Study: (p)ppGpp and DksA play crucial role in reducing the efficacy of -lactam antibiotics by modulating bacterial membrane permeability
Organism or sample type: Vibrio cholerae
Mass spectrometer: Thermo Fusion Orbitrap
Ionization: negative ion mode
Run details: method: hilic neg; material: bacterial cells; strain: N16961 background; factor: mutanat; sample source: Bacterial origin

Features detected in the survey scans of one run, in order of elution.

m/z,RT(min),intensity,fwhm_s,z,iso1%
158.9117,19.37,3.0e4,64,-,-
212.9893,19.37,7.5e3,145,-,-
180.8400,19.37,6.5e3,144,-,-
295.2281,19.37,6.5e3,16,-,-
141.0304,19.37,5.6e3,20,-,-
113.0606,19.37,5.6e3,149,-,-
152.0464,19.37,5.2e3,69,-,-
324.9821,19.37,5.1e3,46,-,-
139.0511,19.37,4.7e3,81,-,-
309.1746,19.40,1.6e4,9,-,-
228.0045,19.40,1.3e4,106,-,-
95.0249,19.40,1.0e4,90,-,-
421.2270,19.40,9.2e3,7,-,-
113.0354,19.40,8.6e3,58,-,-
353.2006,19.40,7.9e3,7,-,-
99.0198,19.40,6.3e3,42,-,-
221.9706,19.40,4.6e3,64,-,-
160.9113,19.43,2.9e4,78,-,-
297.2437,19.43,1.9e4,16,1,17
299.2594,19.43,1.0e4,12,-,-
395.1302,19.43,9.8e3,7,-,-
156.0012,19.43,9.3e3,134,-,-
323.1688,19.43,8.7e3,7,-,-
309.1532,19.43,7.1e3,7,-,-
241.2174,19.46,3.6e4,9,1,16
293.1796,19.46,3.4e4,7,-,-
167.9832,19.46,1.7e4,281,-,-
423.1615,19.46,1.7e4,7,-,-
409.1460,19.46,1.7e4,9,-,-
244.9612,19.46,9.6e3,85,-,-
271.2281,19.46,9.0e3,12,-,-
142.0508,19.46,8.1e3,249,-,-
107.0249,19.46,7.3e3,41,-,-
385.1013,19.46,7.1e3,7,-,-
173.0818,19.46,5.4e3,41,-,-
327.2543,19.46,4.7e3,7,-,-
83.0249,19.49,4.5e4,23,-,-
269.2488,19.49,4.4e4,11,1,20
267.2332,19.49,1.5e4,7,-,-
118.0409,19.49,1.3e4,44,-,-
168.9805,19.49,1.1e4,87,-,-
97.0406,19.49,9.8e3,39,-,-
86.0245,19.49,7.1e3,42,-,-
123.0198,19.49,4.7e3,118,-,-
155.0461,19.49,4.6e3,116,-,-
134.8945,19.52,4.4e4,11,-,-
151.0399,19.52,7.6e3,201,-,-
338.8936,19.52,7.1e3,25,-,-
82.0296,19.52,6.8e3,30,-,-
534.8480,19.52,5.6e3,58,-,-
234.1501,19.55,3.3e4,9,-,-
172.9578,19.55,3.1e4,388,-,-
224.1657,19.55,2.5e4,81,-,-
125.0355,19.55,1.2e4,34,-,-
460.9153,19.55,7.8e3,46,-,-
130.0409,19.55,7.6e3,28,-,-
108.0201,19.55,6.9e3,43,-,-
330.1657,19.55,6.9e3,14,-,-
121.0405,19.55,5.3e3,39,-,-
148.9730,19.55,4.9e3,48,-,-
116.0253,19.55,4.7e3,30,-,-
438.8680,19.55,4.7e3,57,-,-
352.2132,19.58,3.1e4,14,1,28
328.1688,19.58,2.3e4,11,-,-
222.9681,19.58,1.4e4,244,-,-
92.0252,19.58,1.2e4,50,-,-
157.0519,19.58,1.2e4,23,-,-
311.2959,19.58,1.1e4,21,-,-
221.1548,19.58,8.0e3,18,-,-
235.1215,19.58,7.1e3,11,-,-
292.1921,19.58,5.1e3,7,-,-
309.2801,19.58,4.9e3,7,-,-
239.0598,19.58,4.7e3,12,-,-
109.0406,19.61,2.5e4,58,-,-
171.0676,19.61,1.1e4,12,-,-
172.0628,19.61,1.0e4,23,-,-
337.3115,19.61,9.5e3,14,-,-
151.0610,19.61,8.7e3,133,-,-
123.0562,19.61,7.3e3,78,-,-
114.9361,19.61,5.7e3,32,-,-
460.7973,19.61,5.7e3,198,-,-
208.9943,19.61,5.1e3,48,-,-
91.0300,19.64,2.2e4,89,-,-
467.2443,19.64,1.7e4,11,-,-
148.0259,19.64,8.5e3,23,-,-
206.1551,19.64,8.0e3,11,-,-
125.8989,19.64,7.7e3,39,-,-
120.0565,19.64,7.2e3,57,-,-
136.0515,19.64,7.2e3,39,-,-
225.1690,19.64,6.0e3,28,-,-
144.0453,19.64,5.9e3,21,-,-
228.0082,19.64,5.4e3,111,-,-
124.0514,19.64,5.0e3,49,-,-
119.0168,19.67,3.1e4,202,-,-
106.0409,19.67,2.9e4,37,-,-
125.9001,19.67,9.7e3,39,-,-
436.8706,19.67,8.6e3,28,-,-
414.3592,19.67,8.2e3,11,-,-
202.9604,19.67,7.7e3,67,-,-
134.0358,19.67,7.5e3,34,-,-
251.1484,19.67,6.1e3,19,-,-
404.9525,19.67,5.5e3,21,-,-
370.9914,19.67,5.3e3,11,-,-
558.8925,19.67,5.0e3,62,-,-
414.8506,19.67,4.6e3,41,-,-
179.0381,19.70,3.9e4,108,-,-
196.9943,19.70,1.5e4,73,-,-
132.0566,19.70,8.5e3,27,-,-
122.0358,19.70,7.9e3,53,-,-
372.9885,19.70,7.4e3,27,-,-
171.8742,19.70,7.3e3,35,-,-
171.0675,19.70,7.0e3,14,-,-
416.8481,19.70,6.5e3,23,-,-
566.7696,19.70,6.3e3,66,-,-
183.1026,19.70,5.4e3,18,-,-
105.0456,19.70,5.1e3,11,-,-
492.7719,19.70,4.8e3,14,-,-
123.9019,19.73,2.1e4,37,-,-
350.8697,19.73,1.6e4,96,-,-
232.9791,19.73,8.5e3,59,-,-
409.3116,19.73,6.7e3,14,-,-
378.8924,19.73,6.3e3,41,-,-
442.9077,19.73,5.8e3,12,-,-
384.8836,19.73,5.5e3,23,-,-
158.9700,19.76,3.9e4,21,-,-
448.8468,19.76,9.5e3,60,-,-
426.7940,19.76,8.1e3,124,-,-
344.9313,19.76,5.3e3,25,-,-
459.3273,19.78,1.7e4,16,1,37
519.3485,19.78,6.5e3,12,-,-
194.9058,19.81,6.7e3,66,-,-
638.7227,19.81,5.0e3,46,-,-
78.9187,19.84,7.0e3,28,-,-
522.7795,19.84,6.9e3,46,-,-
178.0621,19.84,5.1e3,50,-,-
282.8090,19.84,4.8e3,19,-,-
164.0208,19.87,8.3e3,73,-,-
604.7256,19.87,7.3e3,32,-,-
154.9472,19.90,7.4e3,80,-,-
274.8541,19.93,5.3e3,69,-,-
604.7826,19.93,4.6e3,12,-,-
136.9910,19.96,8.2e3,138,-,-
336.8366,19.96,6.5e3,96,-,-
410.8263,19.96,5.7e3,78,-,-
108.0213,19.96,5.2e3,53,-,-
392.8545,19.96,5.1e3,27,-,-
530.7926,19.96,5.0e3,46,-,-
408.8284,19.99,1.1e4,78,-,-
378.2280,19.99,9.5e3,51,-,-
540.7456,19.99,7.4e3,87,-,-
514.8187,19.99,6.2e3,66,-,-
189.0894,19.99,5.1e3,58,-,-
584.6575,19.99,4.9e3,20,-,-
352.8678,19.99,4.9e3,66,-,-
113.0606,19.99,4.8e3,21,-,-
306.8535,19.99,4.7e3,19,-,-
370.8334,20.02,1.8e4,720,-,-
262.8456,20.02,1.1e4,136,-,-
136.9414,20.02,5.5e3,73,-,-
270.8588,20.05,4.4e4,117,-,-
272.8562,20.05,2.0e4,133,-,-
506.8054,20.05,7.5e3,74,-,-
434.7947,20.05,6.0e3,60,-,-
532.7721,20.05,4.9e3,28,-,-
133.9496,20.05,4.7e3,57,-,-
550.7954,20.05,4.7e3,27,-,-
296.8825,20.08,2.2e4,83,-,-
394.8595,20.08,1.4e4,113,-,-
424.8023,20.08,1.2e4,96,-,-
254.8907,20.08,8.5e3,69,-,-
542.7431,20.08,8.4e3,99,-,-
160.9681,20.08,4.9e3,46,-,-
116.9723,20.11,4.9e4,80,-,-
94.9804,20.11,1.9e4,145,-,-
135.8946,20.11,9.0e3,105,-,-
492.7717,20.11,5.8e3,59,-,-
542.7249,20.11,5.4e3,41,-,-
225.1861,20.11,5.1e3,7,-,-
227.9829,20.11,4.7e3,34,-,-
394.7946,20.11,4.7e3,74,-,-
372.8127,20.14,1.1e4,69,-,-
506.7480,20.14,8.6e3,74,-,-
220.8873,20.17,1.4e4,78,-,-
526.7690,20.17,7.1e3,44,-,-
640.7204,20.17,5.1e3,58,-,-
85.0293,20.17,5.0e3,30,-,-
160.9493,20.20,2.3e4,87,-,-
432.8155,20.20,1.0e4,78,-,-
484.8418,20.20,5.4e3,16,-,-
434.8135,20.20,5.0e3,27,-,-
252.8926,20.23,3.6e4,85,-,-
159.9653,20.23,2.1e4,112,-,-
230.9235,20.23,8.6e3,326,-,-
468.7923,20.23,7.5e3,66,-,-
298.8618,20.23,6.0e3,82,-,-
564.7068,20.23,5.7e3,71,-,-
444.8233,20.23,5.1e3,92,-,-
334.8384,20.26,2.5e4,83,-,-
360.3122,20.29,5.5e4,9,1,19
408.7710,20.29,1.4e4,94,-,-
